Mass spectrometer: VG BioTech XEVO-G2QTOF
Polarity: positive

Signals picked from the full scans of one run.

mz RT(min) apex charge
345.305 4.99 1.1e2 -
153.131 5.00 1.3e2 -
805.293 5.00 3.1e2 -
112.018 5.00 3.0e2 -
211.170 5.00 2.3e2 -
90.506 5.00 1.6e2 -
169.972 5.00 1.6e2 -
199.989 5.00 1.6e2 -
533.178 5.00 1.3e2 -
211.133 5.00 1.3e2 -
835.268 5.00 4.1e2 -
142.123 5.00 1.8e2 -
507.354 5.00 1.6e2 -
111.521 5.00 1.1e2 -
184.989 5.00 1.1e2 -
110.020 5.01 3.5e2 -
169.980 5.01 2.1e2 -
839.355 5.01 1.8e2 -
611.167 5.01 1.6e2 -
591.155 5.01 1.3e2 -
595.187 5.01 1.1e2 -
610.180 5.01 1.1e2 -
628.189 5.01 2.7e2 1
777.272 5.01 2.6e2 -
778.253 5.01 1.9e2 -
190.955 5.01 1.3e2 -
163.041 5.01 1.8e2 -
171.991 5.01 1.6e2 -
141.092 5.01 1.3e2 -
127.040 5.01 1.1e2 -
534.184 5.01 1.1e2 -
186.959 5.02 2.3e2 -
493.192 5.02 1.1e2 -
207.138 5.02 1.3e2 -
169.976 5.03 2.1e2 -
171.151 5.03 1.8e2 -
139.108 5.03 1.7e2 -
169.120 5.03 1.2e2 -
1169.343 5.05 3.6e2 -
339.253 5.05 1.6e2 -
